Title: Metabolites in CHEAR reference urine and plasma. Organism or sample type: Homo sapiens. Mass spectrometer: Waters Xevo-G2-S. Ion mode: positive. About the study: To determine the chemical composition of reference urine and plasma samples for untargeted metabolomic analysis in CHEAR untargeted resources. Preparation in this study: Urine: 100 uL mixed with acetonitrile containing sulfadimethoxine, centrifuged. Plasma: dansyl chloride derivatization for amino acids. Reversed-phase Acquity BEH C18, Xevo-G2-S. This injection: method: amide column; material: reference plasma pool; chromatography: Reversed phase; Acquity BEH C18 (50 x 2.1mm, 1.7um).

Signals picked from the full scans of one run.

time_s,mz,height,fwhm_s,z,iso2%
124,316.246,2.3e3,5,-,-
125,678.484,2.8e3,9,-,-
125,580.415,2.3e3,9,-,-
125,359.990,1.9e3,8,-,-
126,835.616,7.1e3,7,-,-
126,232.154,6.4e3,6,-,-
126,811.560,5.0e3,10,-,-
126,766.542,4.8e3,9,-,-
126,830.580,2.5e3,7,1,-
126,820.628,2.3e3,9,-,-
126,832.548,2.0e3,6,-,-
126,820.591,1.8e3,9,-,-
127,806.573,1.0e5,10,1,-
127,810.603,8.7e4,10,1,23
127,808.585,8.4e4,10,1,-
127,794.607,1.9e4,9,1,-
127,768.589,1.4e4,7,1,-
127,834.602,1.3e4,8,-,-
127,766.579,1.1e4,9,1,-
127,781.558,9.7e3,11,-,-
127,836.622,7.3e3,7,1,25
127,792.598,6.1e3,10,1,-
127,809.549,5.6e3,10,-,-
127,796.627,5.4e3,8,-,-
127,834.562,5.2e3,7,-,-
127,146.981,5.0e3,9,-,-
127,792.561,2.6e3,9,-,-
127,795.565,2.4e3,11,-,-
127,804.545,2.4e3,9,1,-
127,818.609,2.3e3,10,1,-
127,795.656,1.8e3,7,-,-
128,782.571,2.4e5,10,1,-
128,784.584,1.1e5,11,-,-
128,144.982,1.2e4,8,-,-
128,770.608,3.6e3,9,1,-
128,103.956,2.8e3,9,-,-
128,781.602,2.8e3,14,-,-
128,781.517,2.7e3,8,-,-
128,855.645,2.6e3,4,-,-
128,767.564,2.0e3,7,-,-
128,770.566,1.7e3,10,-,-
130,780.556,1.8e4,13,-,-
130,812.591,5.3e3,8,-,-
130,242.284,4.9e3,4,-,-
130,788.582,2.4e3,16,-,-
130,769.624,2.0e3,9,-,-
131,786.601,6.3e4,11,1,11
131,785.589,3.7e4,10,-,-
131,131.163,6.5e3,7,-,-
131,798.609,4.4e3,9,-,-
131,796.607,4.2e3,6,-,-
131,742.577,2.8e3,11,-,-
131,768.629,2.3e3,10,-,-
131,796.564,2.0e3,12,-,-
131,796.523,1.7e3,5,-,-
132,758.572,4.3e5,7,1,23
132,822.564,9.2e3,8,1,62
132,761.547,5.9e3,6,-,-
132,762.586,5.8e3,11,-,-
132,744.560,4.9e3,8,-,-
132,800.614,3.3e3,9,-,-
132,826.638,2.1e3,8,-,-
132,797.568,1.7e3,9,-,-
133,798.567,4.2e4,4,1,-
133,800.578,2.2e4,5,1,-
133,756.554,2.1e4,7,1,-
133,822.576,1.3e4,8,1,77
133,826.599,1.3e4,6,1,-
133,732.557,1.1e4,9,-,-
133,796.549,6.6e3,6,-,-
133,730.538,5.8e3,4,1,-
133,822.541,5.1e3,8,-,-
133,828.613,4.2e3,5,-,-
133,825.597,3.4e3,6,-,-
133,757.522,3.1e3,6,-,-
133,850.591,2.8e3,5,-,-
133,772.551,2.6e3,5,1,-
133,772.598,2.1e3,9,-,-
133,790.566,1.7e3,8,1,-
134,130.159,7.0e4,7,-,-
134,774.565,3.5e4,5,1,15
134,218.139,1.5e4,16,1,-
134,775.534,4.6e3,5,-,-
134,814.561,2.2e3,5,-,-
134,790.544,1.8e3,7,-,-
134,838.551,1.8e3,9,-,-
134,824.531,1.7e3,8,1,-
135,286.202,6.9e3,8,-,-
135,722.510,3.3e3,9,-,-
135,327.199,3.1e3,9,-,-
135,502.376,2.6e3,11,1,-
135,300.200,2.5e3,10,-,-
136,290.139,3.3e4,7,1,-
136,432.279,6.5e3,9,-,-
136,546.399,5.1e3,11,1,-
136,304.212,4.0e3,7,-,-
136,279.094,3.5e3,9,-,-
136,283.173,3.5e3,13,-,-
136,114.066,3.3e3,12,-,-
136,425.304,2.7e3,11,-,-
